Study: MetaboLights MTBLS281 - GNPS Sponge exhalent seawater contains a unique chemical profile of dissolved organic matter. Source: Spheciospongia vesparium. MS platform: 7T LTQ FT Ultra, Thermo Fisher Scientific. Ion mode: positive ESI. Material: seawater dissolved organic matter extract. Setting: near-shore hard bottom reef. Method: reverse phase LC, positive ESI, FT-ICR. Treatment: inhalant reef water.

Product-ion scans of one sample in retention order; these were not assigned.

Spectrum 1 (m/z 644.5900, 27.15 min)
MAJOR (over 50%): 626.2927 | MODERATE (15 to 50%): 267.2448, 308.2720, 516.3137, 558.2350, 600.1567, 601.4025, 602.1654, 627.3708, 628.2570

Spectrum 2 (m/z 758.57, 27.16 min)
MAJOR (over 50%): 714.2526, 740.9993 | MODERATE (15 to 50%): 448.2645, 639.1998, 655.0175, 679.6605, 699.4309, 722.1260, 730.6514, 740.2067

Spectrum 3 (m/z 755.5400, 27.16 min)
MAJOR (over 50%): 696.4742 | MODERATE (15 to 50%): 572.4204, 695.3326, 737.5351 | MINOR (up to 15%): 426.9239, 571.2810, 628.2776, 675.5546, 699.4461, 711.4418

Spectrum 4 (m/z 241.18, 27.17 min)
MAJOR (over 50%): 185.0874, 223.0671 | MODERATE (15 to 50%): 195.0114, 195.9209, 198.0653, 198.9659, 200.1899, 213.0640, 224.1437 | MINOR (up to 15%): 197.0508

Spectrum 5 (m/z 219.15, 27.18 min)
MAJOR (over 50%): 203.1180 | MODERATE (15 to 50%): 191.0657, 201.0434, 202.0381 | MINOR (up to 15%): 174.1669, 175.1371, 177.0746, 177.9923, 189.1344, 204.0340

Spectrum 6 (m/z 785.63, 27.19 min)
MAJOR (over 50%): 682.9222, 767.2179 | MODERATE (15 to 50%): 396.3737, 466.0846, 651.7573, 668.7776, 727.9258, 741.1053, 743.4443, 768.1573

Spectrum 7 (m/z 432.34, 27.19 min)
MAJOR (over 50%): 414.1649 | MODERATE (15 to 50%): 388.1252, 391.1508, 415.2136 | MINOR (up to 15%): 386.1466, 387.0601, 389.0130, 397.1446, 404.2274, 408.7364

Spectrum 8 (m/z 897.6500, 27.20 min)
MAJOR (over 50%): 292.9978, 405.1793, 447.0917, 495.1626, 521.3157, 559.2104, 734.9890, 852.6903, 853.5507, 879.2767

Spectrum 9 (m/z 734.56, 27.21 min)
MAJOR (over 50%): 716.4044 | MODERATE (15 to 50%): 316.3181, 410.0291, 457.3001, 488.3581, 636.2016, 670.4459, 690.2312, 704.7672, 707.4143

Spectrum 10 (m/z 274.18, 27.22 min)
MAJOR (over 50%): 256.1530 | MODERATE (15 to 50%): 214.0400, 215.1008, 228.1532, 230.2213, 231.0798, 232.1342, 246.1638, 257.0931 | MINOR (up to 15%): 159.9815

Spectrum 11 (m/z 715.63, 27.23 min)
MAJOR (over 50%): 595.4911, 655.4214, 671.3336, 672.3423, 697.0268, 697.5734, 698.2665 | MODERATE (15 to 50%): 461.3091, 596.6436, 633.5800

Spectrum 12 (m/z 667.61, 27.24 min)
MAJOR (over 50%): 649.3746 | MODERATE (15 to 50%): 491.1453, 507.3918, 567.0154, 581.2142, 605.1931, 623.0411, 631.0239, 632.2371, 650.2561

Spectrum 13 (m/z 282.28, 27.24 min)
MAJOR (over 50%): 247.2159, 265.2262 | MODERATE (15 to 50%): 264.1118 | MINOR (up to 15%): 135.0938, 149.1187, 163.0848, 222.1367, 236.1219, 240.0612, 254.2082

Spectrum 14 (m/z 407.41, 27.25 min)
MAJOR (over 50%): 389.0920, 390.2043 | MODERATE (15 to 50%): 347.1599, 361.2545, 363.2788 | MINOR (up to 15%): 348.0562, 365.2283, 375.1452, 378.4085, 380.2010

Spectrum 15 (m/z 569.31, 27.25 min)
MAJOR (over 50%): 551.1385 | MODERATE (15 to 50%): 399.1981, 525.2723, 550.3920, 552.0530 | MINOR (up to 15%): 345.1758, 385.1365, 423.2439, 526.1223, 542.2177

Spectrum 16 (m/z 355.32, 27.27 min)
MAJOR (over 50%): 313.1716, 314.1735 | MODERATE (15 to 50%): 331.0084, 331.9583 | MINOR (up to 15%): 295.1159, 296.1729, 337.1295, 338.0650

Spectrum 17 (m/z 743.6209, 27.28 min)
MAJOR (over 50%): 725.3623, 726.3026 | MODERATE (15 to 50%): 431.4555, 465.8399, 526.0179, 685.0100, 699.2223, 707.0806, 716.8095, 724.7698

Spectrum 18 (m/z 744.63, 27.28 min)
MAJOR (over 50%): 726.3433, 727.2466 | MODERATE (15 to 50%): 603.4037, 697.8208, 701.2568 | MINOR (up to 15%): 655.0584, 672.5091, 685.4801, 703.5750, 708.3900

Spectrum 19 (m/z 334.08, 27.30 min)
MAJOR (over 50%): 316.1888 | MODERATE (15 to 50%): 288.1733, 289.2112, 290.2159, 306.2225, 315.2484, 317.0347 | MINOR (up to 15%): 274.0396, 275.1703, 298.1639

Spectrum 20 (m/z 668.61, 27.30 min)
MAJOR (over 50%): 625.1241, 650.3300 | MODERATE (15 to 50%): 304.3720, 333.3036, 348.4004, 485.1927, 608.8510, 622.8518, 624.3887, 651.4490

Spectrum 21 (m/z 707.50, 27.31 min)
MAJOR (over 50%): 689.2890 | MODERATE (15 to 50%): 385.0868, 457.1675, 524.2007, 561.0011, 650.3174, 653.1442, 663.2010, 679.2748, 690.2260

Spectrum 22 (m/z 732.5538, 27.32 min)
MAJOR (over 50%): 714.3276 | MODERATE (15 to 50%): 476.1852, 545.2336, 637.4743, 652.6425, 670.4960, 671.2397, 688.3320, 702.4135, 715.0071

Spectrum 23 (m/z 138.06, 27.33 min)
MAJOR (over 50%): 95.9834, 96.8762, 109.9289 | MODERATE (15 to 50%): 68.9029, 119.9383, 121.0472 | MINOR (up to 15%): 58.0430, 94.8690, 108.9393, 123.1172

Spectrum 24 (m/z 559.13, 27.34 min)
MAJOR (over 50%): 540.3118, 541.2194 | MODERATE (15 to 50%): 417.1692, 496.4715, 499.1786, 513.3269, 514.3566, 515.2817, 531.4048, 532.2164

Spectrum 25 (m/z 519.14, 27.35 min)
MAJOR (over 50%): 281.0416, 475.2418, 500.1768, 501.2187 | MODERATE (15 to 50%): 459.1099, 473.1988, 483.2135, 490.1869, 502.2636, 503.0643

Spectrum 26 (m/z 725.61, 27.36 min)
MAJOR (over 50%): 430.7576, 431.2707, 707.3997 | MODERATE (15 to 50%): 349.0980, 449.1539, 644.8854, 665.4097, 683.2563, 697.4578, 708.2214

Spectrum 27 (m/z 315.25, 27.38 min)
MAJOR (over 50%): 241.0253 | MODERATE (15 to 50%): 185.1057, 297.0648 | MINOR (up to 15%): 256.0798, 259.0545, 287.1792, 298.1093

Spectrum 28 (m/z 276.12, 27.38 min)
MAJOR (over 50%): 258.0643 | MODERATE (15 to 50%): 216.0196, 217.1055, 230.0752, 232.0472, 248.0680, 257.2070, 259.0851 | MINOR (up to 15%): 204.1990, 233.0944

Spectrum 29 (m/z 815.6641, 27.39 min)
MAJOR (over 50%): 757.4242, 769.0590 | MODERATE (15 to 50%): 483.0628, 495.1520, 735.1451, 747.3325, 755.4446, 771.4520, 787.3278, 797.4991

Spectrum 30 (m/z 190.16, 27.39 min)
MAJOR (over 50%): 148.0914, 148.9877, 162.1394, 171.9675, 173.1553 | MODERATE (15 to 50%): 120.0359, 147.0586, 161.0220, 163.1265, 175.0890

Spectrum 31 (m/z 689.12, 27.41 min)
MAJOR (over 50%): 670.3433 | MODERATE (15 to 50%): 347.0200, 351.3567, 643.2758, 644.5396, 645.2087, 671.2595 | MINOR (up to 15%): 386.3003, 453.1416, 660.3078

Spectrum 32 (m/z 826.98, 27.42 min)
MAJOR (over 50%): 409.0591, 808.5496, 809.3088 | MODERATE (15 to 50%): 344.2514, 377.4176, 453.2691, 478.5248, 527.7767, 571.3728, 732.6480

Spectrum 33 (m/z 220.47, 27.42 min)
MAJOR (over 50%): 202.0933, 203.0838 | MODERATE (15 to 50%): 161.0626, 162.1643, 176.0599, 177.0271, 178.0925, 179.0002, 192.1063, 204.1214

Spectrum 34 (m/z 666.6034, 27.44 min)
MAJOR (over 50%): 648.1478, 649.2117 | MODERATE (15 to 50%): 383.1750, 509.1872, 602.1191, 604.5833, 607.4139, 620.2007, 622.3032, 638.1772

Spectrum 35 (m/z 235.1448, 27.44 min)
MAJOR (over 50%): 217.0645 | MODERATE (15 to 50%): 163.0066, 176.0923, 179.0578, 191.0716, 193.0302, 207.0066, 218.0783 | MINOR (up to 15%): 189.0654, 191.9131

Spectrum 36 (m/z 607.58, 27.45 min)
MAJOR (over 50%): 589.3306, 590.2153 | MODERATE (15 to 50%): 461.1657, 547.1464, 548.2554, 563.3488, 564.2787, 577.3650, 578.8175 | MINOR (up to 15%): 561.1653

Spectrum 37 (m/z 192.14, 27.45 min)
MAJOR (over 50%): 150.0216, 164.0432, 174.0610, 174.9527 | MODERATE (15 to 50%): 135.9841, 148.1692, 149.1330, 151.0490, 163.0371, 177.1070

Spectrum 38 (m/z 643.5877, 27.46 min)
MAJOR (over 50%): 625.3320, 626.1025 | MODERATE (15 to 50%): 575.3339, 597.2827, 598.4958, 599.2844, 600.4146, 616.2899 | MINOR (up to 15%): 569.2708, 583.1339

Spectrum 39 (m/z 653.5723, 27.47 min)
MAJOR (over 50%): 383.1574, 635.3410, 636.2481 | MODERATE (15 to 50%): 205.1802, 219.1658, 368.8833, 389.4006, 401.2285, 525.1094, 573.0410

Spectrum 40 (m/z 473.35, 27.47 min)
MAJOR (over 50%): 413.2962, 431.1905, 455.1794 | MODERATE (15 to 50%): 429.1409, 456.1764 | MINOR (up to 15%): 414.1544, 427.3405, 428.1996, 430.3114, 437.1174

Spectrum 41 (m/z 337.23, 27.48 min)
MAJOR (over 50%): 319.0547 | MODERATE (15 to 50%): 278.1125, 291.2117, 293.0954, 295.1456, 309.1336, 320.1270 | MINOR (up to 15%): 294.1122, 301.0746, 310.2569

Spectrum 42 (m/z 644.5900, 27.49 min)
MAJOR (over 50%): 626.3049 | MODERATE (15 to 50%): 437.3260, 546.0059, 599.6789, 600.3180, 601.2884, 608.1141, 627.3701 | MINOR (up to 15%): 608.9695, 628.3405

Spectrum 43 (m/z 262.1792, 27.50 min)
MAJOR (over 50%): 244.1019 | MODERATE (15 to 50%): 215.9670, 234.0654, 244.9843 | MINOR (up to 15%): 202.0448, 204.1002, 217.1232, 218.0366, 219.0834, 220.0280

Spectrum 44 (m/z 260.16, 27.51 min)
MAJOR (over 50%): 242.1223 | MODERATE (15 to 50%): 200.0409, 201.1311, 214.0639, 216.0118, 217.1030, 218.0902, 231.1759, 232.1203, 243.0813

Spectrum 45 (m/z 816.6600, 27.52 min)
MAJOR (over 50%): 726.3540, 758.2860, 797.9361 | MODERATE (15 to 50%): 401.2156, 481.1546, 620.9764, 638.5315, 699.1978, 774.4307, 798.7293

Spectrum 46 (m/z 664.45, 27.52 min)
MAJOR (over 50%): 607.3854, 608.3209 | MODERATE (15 to 50%): 552.2080, 646.3755, 647.1357 | MINOR (up to 15%): 536.3694, 618.3408, 628.1884, 629.4195, 645.7387

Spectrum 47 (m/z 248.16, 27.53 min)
MAJOR (over 50%): 230.1491 | MODERATE (15 to 50%): 202.1425, 206.0657, 220.2155, 231.0018 | MINOR (up to 15%): 189.1367, 190.1346, 192.2140, 203.1032, 204.1021

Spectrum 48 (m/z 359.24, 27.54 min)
MAJOR (over 50%): 341.1681, 342.1417, 359.2390 | MODERATE (15 to 50%): 314.2121, 315.0639, 332.1251 | MINOR (up to 15%): 300.1866, 316.2844, 323.0690, 331.1151

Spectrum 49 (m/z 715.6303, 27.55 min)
MAJOR (over 50%): 698.3605 | MODERATE (15 to 50%): 283.1477, 476.2664, 527.0392, 636.1355, 670.0252, 672.3541, 673.4121, 680.2676, 697.8210

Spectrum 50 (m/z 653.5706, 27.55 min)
MAJOR (over 50%): 653.5691 | MODERATE (15 to 50%): 636.1982 | MINOR (up to 15%): 285.3532, 357.2472, 383.2390, 403.4922, 573.8434, 609.0404, 627.0940, 637.2299

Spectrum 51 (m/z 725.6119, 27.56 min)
MAJOR (over 50%): 431.3163, 432.2002 | MODERATE (15 to 50%): 331.1581, 393.0149, 662.8835, 667.4604, 683.2198, 698.3600, 708.5922, 709.2832

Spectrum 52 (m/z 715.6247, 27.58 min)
MAJOR (over 50%): 595.3038, 697.2526, 715.6229 | MODERATE (15 to 50%): 419.2670, 615.5304, 656.3076, 657.1979, 671.5997, 687.6209, 698.2068

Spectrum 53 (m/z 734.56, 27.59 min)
MAJOR (over 50%): 716.2964 | MODERATE (15 to 50%): 407.3158, 650.5551, 674.2870, 684.1560, 688.4721, 717.2188 | MINOR (up to 15%): 349.3357, 440.3430, 668.8464

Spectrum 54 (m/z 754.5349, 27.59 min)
MAJOR (over 50%): 695.3676 | MODERATE (15 to 50%): 571.4028, 736.4561 | MINOR (up to 15%): 383.1907, 424.0636, 637.3876, 708.2003, 717.9162, 726.9694, 737.3884

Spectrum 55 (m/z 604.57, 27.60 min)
MAJOR (over 50%): 586.2253, 587.0973 | MODERATE (15 to 50%): 477.4439, 489.2656, 543.9057, 559.0881, 560.4043, 561.3127, 563.2383, 577.2267

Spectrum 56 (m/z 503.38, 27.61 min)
MAJOR (over 50%): 485.1998, 486.2254 | MODERATE (15 to 50%): 459.1996, 460.3145, 467.1342, 475.2568, 487.2737 | MINOR (up to 15%): 207.0193, 457.3725, 458.1361

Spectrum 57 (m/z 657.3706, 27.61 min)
MAJOR (over 50%): 628.6109, 638.6808, 639.3754 | MODERATE (15 to 50%): 437.1010, 598.2703, 599.1845, 613.2177, 614.1075, 622.2357, 640.3265

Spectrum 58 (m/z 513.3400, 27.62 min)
MAJOR (over 50%): 469.2526, 495.1611, 496.2142 | MODERATE (15 to 50%): 441.2328, 451.0903, 453.2927, 470.2893, 477.2496, 485.3336 | MINOR (up to 15%): 471.0237

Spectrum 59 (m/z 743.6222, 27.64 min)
MAJOR (over 50%): 725.5439 | MODERATE (15 to 50%): 489.4636, 726.4355, 727.4070 | MINOR (up to 15%): 373.0248, 439.2910, 683.3674, 696.9626, 699.4033, 708.1162

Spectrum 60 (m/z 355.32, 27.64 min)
MAJOR (over 50%): 313.1940, 314.1710 | MODERATE (15 to 50%): 331.0262 | MINOR (up to 15%): 295.1832, 296.1815, 332.1655, 337.1480

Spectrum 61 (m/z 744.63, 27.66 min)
MAJOR (over 50%): 726.3827 | MODERATE (15 to 50%): 727.1932 | MINOR (up to 15%): 352.2566, 368.1998, 554.5140, 575.4457, 682.1521, 683.1400, 700.3495, 716.5566

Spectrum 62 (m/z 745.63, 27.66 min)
MAJOR (over 50%): 727.4216 | MODERATE (15 to 50%): 630.5840, 669.4250, 701.2895, 728.5283 | MINOR (up to 15%): 587.3806, 595.0532, 633.5878, 699.2599, 717.5159

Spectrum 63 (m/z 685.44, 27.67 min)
MAJOR (over 50%): 667.2892 | MODERATE (15 to 50%): 411.2910, 569.3582, 623.4030, 626.4219, 627.2535, 639.3370, 641.4739, 657.3683, 668.3279

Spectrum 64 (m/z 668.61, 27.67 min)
MAJOR (over 50%): 650.2761, 651.2957 | MODERATE (15 to 50%): 363.2659, 495.2429, 596.4828, 624.2526, 625.2828, 627.2944, 638.1843, 640.1078

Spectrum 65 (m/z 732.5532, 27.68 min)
MAJOR (over 50%): 714.3250 | MODERATE (15 to 50%): 354.3654, 362.2034, 371.2315, 402.2565, 478.3585, 521.3150, 688.2527, 702.7141, 715.1578

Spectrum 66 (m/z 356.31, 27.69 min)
MAJOR (over 50%): 314.1722, 315.1700 | MODERATE (15 to 50%): 313.1866, 332.0862, 332.9734, 338.0944, 339.1064 | MINOR (up to 15%): 296.2225, 297.0904, 328.1301

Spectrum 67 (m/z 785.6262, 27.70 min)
MAJOR (over 50%): 683.1927, 743.5926 | MODERATE (15 to 50%): 412.1859, 431.1635, 455.3391, 594.1635, 657.3573, 727.7224, 741.2955, 767.3683

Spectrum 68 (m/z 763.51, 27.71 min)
MAJOR (over 50%): 719.2258, 745.2548 | MODERATE (15 to 50%): 393.2542, 425.0344, 450.2489, 558.3972, 699.9070, 727.0967, 746.2166, 747.6409

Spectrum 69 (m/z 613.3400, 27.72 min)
MAJOR (over 50%): 569.2858, 594.7040, 595.3795, 596.2230 | MODERATE (15 to 50%): 346.2745, 414.9694, 513.3244, 553.4315, 555.2305, 571.0283

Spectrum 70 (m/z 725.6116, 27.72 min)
MAJOR (over 50%): 430.8304, 431.3848, 449.0291, 707.3399 | MODERATE (15 to 50%): 445.2362, 549.2344, 665.7061, 681.3889, 689.2269, 708.3020

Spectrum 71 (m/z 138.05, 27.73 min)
MAJOR (over 50%): 95.9902, 96.8569 | MODERATE (15 to 50%): 98.0566, 110.0590, 111.0090, 121.1081 | MINOR (up to 15%): 55.9495, 68.9054, 107.8861, 120.0492

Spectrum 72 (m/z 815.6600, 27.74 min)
MAJOR (over 50%): 757.3375 | MODERATE (15 to 50%): 773.3893, 797.2385 | MINOR (up to 15%): 416.1631, 437.1134, 445.2575, 479.1341, 489.2723, 726.2780, 771.4609

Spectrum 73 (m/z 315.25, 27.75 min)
MAJOR (over 50%): 241.0539 | MODERATE (15 to 50%): 185.0044, 259.0914, 297.1445, 298.0714 | MINOR (up to 15%): 269.1486, 271.1610, 272.1040, 273.2786, 287.0887

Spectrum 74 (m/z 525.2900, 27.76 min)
MAJOR (over 50%): 507.2500 | MODERATE (15 to 50%): 444.1715, 463.2986, 479.3083, 481.2980, 482.2762, 497.3132, 506.1300, 508.0637, 509.2209

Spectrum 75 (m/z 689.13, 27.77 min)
MAJOR (over 50%): 645.3279, 669.6129, 670.2832, 671.3218 | MODERATE (15 to 50%): 286.9041, 553.0516, 563.3580, 628.3242, 653.0664, 670.8051

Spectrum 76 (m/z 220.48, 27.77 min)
MAJOR (over 50%): 202.0460, 203.0861 | MODERATE (15 to 50%): 164.0232, 176.0208, 176.9997, 178.0226, 179.0329, 192.0440, 193.0492, 204.0656

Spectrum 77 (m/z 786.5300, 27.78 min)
MAJOR (over 50%): 663.3226 | MODERATE (15 to 50%): 723.6885, 768.2845 | MINOR (up to 15%): 415.3205, 544.4625, 606.3030, 684.0613, 726.3639, 758.5157, 768.9510

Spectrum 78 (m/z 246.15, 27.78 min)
MAJOR (over 50%): 228.0743 | MODERATE (15 to 50%): 190.0326, 200.1165, 202.1429, 203.0906, 204.0455, 205.1389, 218.0662, 229.0230, 231.1938

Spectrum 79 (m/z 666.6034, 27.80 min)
MAJOR (over 50%): 648.2007, 649.3280 | MODERATE (15 to 50%): 478.2985, 605.4565, 609.2712, 610.3494, 622.3995, 625.1826, 625.7242 | MINOR (up to 15%): 592.3948

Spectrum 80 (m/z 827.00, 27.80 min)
MAJOR (over 50%): 783.2979, 808.3036, 808.9232 | MODERATE (15 to 50%): 295.2911, 447.1330, 529.2590, 747.0967, 782.2639, 798.3051, 817.7762

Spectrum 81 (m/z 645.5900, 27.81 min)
MAJOR (over 50%): 627.3081 | MODERATE (15 to 50%): 443.3551, 599.3336, 601.1155, 602.1799, 628.3251 | MINOR (up to 15%): 371.2480, 617.3559, 618.4626, 626.5374

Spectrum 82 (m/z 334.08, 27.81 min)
MAJOR (over 50%): 316.1557 | MODERATE (15 to 50%): 288.1178, 290.1810, 306.2898, 315.2812, 317.1408 | MINOR (up to 15%): 274.0855, 275.2267, 289.2187, 305.1575

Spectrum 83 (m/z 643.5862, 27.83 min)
MAJOR (over 50%): 625.2615 | MODERATE (15 to 50%): 584.2499, 597.0688, 599.2433, 600.3203, 607.4633, 615.5196, 616.2749, 625.9732, 626.4876

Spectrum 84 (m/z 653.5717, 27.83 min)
MAJOR (over 50%): 635.3145 | MODERATE (15 to 50%): 383.2613, 397.2253, 592.4599, 609.1340, 617.1945, 636.2284 | MINOR (up to 15%): 389.2894, 595.0332, 607.1050

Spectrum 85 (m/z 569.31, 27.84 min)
MAJOR (over 50%): 569.3107 | MINOR (up to 15%): 524.3033, 525.3184, 526.3519, 533.0307, 533.8685, 541.3064, 550.4778, 551.3571, 552.3419

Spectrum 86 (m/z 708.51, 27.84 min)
MAJOR (over 50%): 663.2645 | MINOR (up to 15%): 607.3272, 664.4301, 690.3078

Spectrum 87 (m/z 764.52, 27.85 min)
MAJOR (over 50%): 746.4089 | MODERATE (15 to 50%): 325.2350, 383.3318, 462.7244, 472.1943, 486.1272, 718.1736, 747.2860 | MINOR (up to 15%): 323.3041, 684.6091

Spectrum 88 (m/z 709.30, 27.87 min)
MAJOR (over 50%): 663.3448 | MODERATE (15 to 50%): 664.2437 | MINOR (up to 15%): 607.2355, 608.5291, 662.8411, 665.4576, 691.1538

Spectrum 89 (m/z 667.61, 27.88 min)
MAJOR (over 50%): 649.2364 | MODERATE (15 to 50%): 521.3719, 541.1749, 595.2024, 609.3172, 623.2828, 631.1528, 632.1672, 639.2993, 650.2746

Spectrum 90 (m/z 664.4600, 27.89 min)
MAJOR (over 50%): 607.2531, 608.2280 | MODERATE (15 to 50%): 551.1723, 552.1270 | MINOR (up to 15%): 496.2628, 646.2803

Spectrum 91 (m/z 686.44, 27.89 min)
MAJOR (over 50%): 642.3765, 668.2830, 668.7996, 669.5428 | MODERATE (15 to 50%): 346.3004, 442.4721, 477.3527, 547.3310, 597.9070, 667.2771

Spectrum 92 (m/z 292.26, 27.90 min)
MAJOR (over 50%): 219.1035, 274.0630 | MODERATE (15 to 50%): 275.1190 | MINOR (up to 15%): 232.1331, 246.0315, 247.0828, 248.1365, 249.0706, 264.1888, 265.1640

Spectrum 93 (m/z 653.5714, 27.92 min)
MAJOR (over 50%): 383.2657, 636.3286 | MODERATE (15 to 50%): 341.1727, 453.4293, 596.2188, 597.2488, 610.2927, 610.9931, 627.2687, 637.3062

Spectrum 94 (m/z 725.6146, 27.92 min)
MAJOR (over 50%): 432.0408, 708.1164, 709.3177 | MODERATE (15 to 50%): 414.3376, 430.8293, 431.3744, 445.4175, 448.9015, 583.1205, 588.2696

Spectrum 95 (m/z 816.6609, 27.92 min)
MAJOR (over 50%): 758.4738 | MODERATE (15 to 50%): 340.9809, 436.2320, 443.3405, 469.0710, 665.1173, 726.5703, 730.5737, 793.9197, 798.0962

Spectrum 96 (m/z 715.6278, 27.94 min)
MAJOR (over 50%): 697.7260 | MODERATE (15 to 50%): 476.3826, 595.4420, 627.3734, 653.3067, 657.2609, 671.1843, 684.0297, 697.0438, 698.6300

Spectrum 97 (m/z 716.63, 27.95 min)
MAJOR (over 50%): 698.2562, 699.2085 | MODERATE (15 to 50%): 447.8684, 478.4136, 596.4944, 670.3297, 671.3093, 672.1623, 680.2508, 691.1997

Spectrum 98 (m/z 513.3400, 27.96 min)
MAJOR (over 50%): 495.2454, 496.2675 | MODERATE (15 to 50%): 453.1466, 455.1487, 467.0557, 468.2195, 469.2239, 477.1691, 485.2502, 494.3284

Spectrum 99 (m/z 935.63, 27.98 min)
MAJOR (over 50%): 390.3235, 420.1459, 589.3374, 619.3864, 760.4822, 773.2258, 808.6500, 824.8372, 889.2867, 899.2814

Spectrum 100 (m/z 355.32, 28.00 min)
MAJOR (over 50%): 313.0933, 314.1815 | MODERATE (15 to 50%): 331.0934, 331.9778 | MINOR (up to 15%): 295.2208, 296.1131, 337.1362
